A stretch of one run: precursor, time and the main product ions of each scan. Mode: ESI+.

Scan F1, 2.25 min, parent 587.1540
112.108 (7.5)
130.076 (5.3)
150.074 (7.0)
200.063 (6.3)
208.124 (6.5)
212.042 (13.3)
213.065 (15.8)
231.071 (5.3)
231.079 (5.8)
232.085 (5.3)
244.152 (11.0)
263.165 (7.3)
317.113 (10.8)
348.058 (9.0)
363.118 (10.5)
364.117 (11.5)
381.118 (10.3)
382.135 (5.5)
407.045 (7.3)
407.098 (13.0)
424.841 (7.3)
425.122 (100.0)
426.120 (16.1)
426.135 (10.0)
441.129 (5.8)
525.180 (8.8)
569.259 (18.5)
569.282 (6.0)

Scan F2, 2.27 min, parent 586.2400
96.977 (10.2)
127.043 (7.3)
145.061 (7.0)
178.123 (5.8)
213.074 (6.7)
226.145 (13.7)
226.159 (10.5)
231.079 (33.7)
231.091 (22.1)
244.137 (15.7)
244.157 (88.7)
245.157 (12.8)
245.175 (8.7)
255.904 (18.6)
262.162 (10.5)
263.179 (6.7)
380.276 (6.1)
385.208 (6.1)
388.049 (7.8)
389.206 (6.7)
406.209 (22.7)
407.213 (7.6)
425.122 (100.0)
425.147 (7.0)
465.253 (6.4)
568.250 (83.7)
568.265 (93.6)
569.282 (11.9)

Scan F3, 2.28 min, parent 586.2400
112.110 (4.2)
145.053 (6.9)
178.120 (4.2)
208.134 (4.7)
213.077 (6.2)
226.139 (7.7)
244.155 (100.0)
245.155 (7.9)
245.165 (12.4)
246.224 (6.7)
307.794 (4.0)
318.079 (4.0)
334.061 (3.5)
363.122 (5.5)
381.126 (8.7)
393.134 (4.9)
406.205 (17.2)
407.107 (7.7)
425.115 (21.8)
441.027 (5.0)
442.085 (6.7)
482.179 (4.4)
504.153 (4.0)
510.098 (4.4)
568.257 (60.2)
568.273 (23.2)
569.253 (5.7)
569.277 (16.7)

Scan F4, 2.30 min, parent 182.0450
56.944 (17.9)
68.982 (3.5)
69.051 (3.5)
84.998 (4.0)
86.098 (7.7)
91.018 (8.5)
92.056 (4.0)
94.999 (4.0)
97.971 (100.0)
100.933 (28.0)
108.040 (7.9)
109.036 (4.2)
122.083 (9.3)
125.977 (3.7)
133.098 (4.8)
137.046 (3.9)
141.073 (3.5)
147.013 (7.5)
152.040 (4.8)
165.106 (8.9)

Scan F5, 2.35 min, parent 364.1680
114.057 (4.8)
115.035 (4.2)
132.064 (4.2)
196.131 (15.0)
197.135 (4.8)
197.146 (3.2)
214.145 (100.0)
215.151 (4.5)
232.150 (7.2)
346.186 (14.4)

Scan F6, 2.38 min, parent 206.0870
78.040 (10.5)
82.055 (8.4)
84.959 (7.4)
91.055 (3.9)
95.062 (12.9)
96.077 (5.8)
105.075 (4.9)
106.032 (4.9)
106.040 (8.4)
108.082 (9.3)
111.051 (16.4)
114.058 (3.9)
120.082 (10.1)
121.044 (5.5)
122.032 (4.1)
124.039 (100.0)
124.047 (28.5)
125.048 (8.2)
127.029 (4.1)
133.083 (5.1)
147.058 (4.1)
149.017 (5.5)
151.006 (7.2)
151.086 (4.7)
160.114 (5.5)
167.007 (5.1)
185.014 (9.5)
188.105 (4.1)

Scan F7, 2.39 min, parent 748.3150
115.042 (4.1)
194.911 (4.1)
244.154 (27.1)
244.164 (10.7)
262.174 (12.3)
401.007 (4.6)
406.198 (7.5)
494.121 (6.4)
517.175 (5.5)
584.078 (7.1)
596.896 (4.1)
656.017 (4.1)
662.025 (4.1)
687.356 (9.4)
704.154 (4.1)
719.167 (4.6)
730.305 (100.0)
730.339 (13.9)
731.283 (6.0)
731.315 (42.9)
731.358 (5.3)
731.688 (4.1)
748.324 (85.0)

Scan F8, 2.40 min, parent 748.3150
178.126 (8.6)
244.147 (28.6)
244.157 (22.4)
244.167 (13.8)
245.148 (3.4)
245.157 (4.8)
262.164 (9.1)
262.175 (5.4)
325.115 (5.4)
339.042 (5.6)
406.220 (5.6)
478.099 (4.2)
511.616 (5.6)
531.859 (3.2)
568.245 (3.7)
574.292 (6.3)
619.011 (3.5)
637.363 (8.1)
654.388 (3.7)
661.899 (3.2)
662.618 (3.3)
684.924 (5.4)
721.727 (3.2)
730.313 (62.5)
730.337 (29.9)
731.299 (6.7)
731.323 (17.5)
748.326 (100.0)

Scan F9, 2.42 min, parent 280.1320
67.051 (6.2)
99.044 (6.2)
103.053 (10.7)
103.059 (9.1)
108.991 (6.2)
120.080 (19.7)
123.007 (7.3)
123.042 (7.5)
126.993 (10.4)
139.978 (7.3)
145.019 (13.0)
146.018 (5.4)
149.109 (5.4)
157.970 (6.5)
163.026 (8.6)
165.143 (5.7)
173.046 (5.7)
173.088 (9.1)
174.052 (11.2)
193.091 (9.1)
198.086 (7.3)
201.052 (24.3)
202.051 (100.0)
206.023 (5.7)
218.049 (7.8)
250.083 (9.9)
264.071 (7.0)
277.025 (11.2)

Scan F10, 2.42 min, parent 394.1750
144.067 (7.6)
146.112 (5.9)
158.060 (5.4)
167.098 (4.1)
185.091 (3.9)
200.065 (9.7)
201.037 (6.3)
214.003 (3.9)
215.148 (5.0)
219.067 (17.7)
226.141 (4.6)
231.957 (4.1)
244.156 (100.0)
245.150 (4.8)
245.167 (6.3)
249.054 (5.4)
262.158 (6.3)
265.070 (15.6)
272.951 (3.9)
278.976 (4.5)
279.020 (7.6)
281.020 (7.1)
293.249 (6.3)
294.120 (6.3)
335.155 (4.3)
348.177 (18.4)
358.191 (20.4)
376.194 (26.2)

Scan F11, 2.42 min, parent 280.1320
100.982 (7.4)
120.081 (19.3)
120.089 (8.7)
136.062 (7.1)
138.041 (9.0)
141.039 (7.7)
143.089 (11.6)
145.014 (14.2)
146.024 (24.1)
146.072 (7.7)
148.074 (11.9)
155.001 (27.0)
166.085 (8.4)
172.081 (8.0)
175.097 (8.0)
176.079 (21.6)
178.140 (12.6)
180.003 (17.1)
189.063 (20.3)
190.052 (15.8)
197.917 (11.6)
201.047 (44.5)
201.058 (22.2)
202.049 (100.0)
205.089 (7.7)
233.067 (8.0)
258.277 (10.3)
269.112 (11.3)

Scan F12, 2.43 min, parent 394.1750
114.102 (6.6)
115.042 (13.2)
127.963 (5.4)
169.127 (5.9)
173.136 (7.1)
177.061 (8.5)
219.073 (18.1)
226.142 (51.6)
226.158 (7.6)
229.049 (5.7)
241.094 (5.9)
244.153 (100.0)
245.158 (25.9)
262.168 (5.4)
265.072 (27.6)
265.085 (17.4)
273.044 (6.4)
284.152 (5.7)
301.754 (7.3)
305.147 (7.1)
305.165 (15.3)
335.156 (5.4)
336.155 (7.1)
336.221 (7.1)
358.200 (9.9)
376.190 (23.9)
376.213 (16.6)
381.155 (7.1)

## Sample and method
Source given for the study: cover crops
Preparation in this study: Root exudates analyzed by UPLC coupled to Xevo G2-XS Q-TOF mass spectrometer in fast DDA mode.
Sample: material: root exudate
Project: CoverCrop RootExudates LCMS/MS DDA
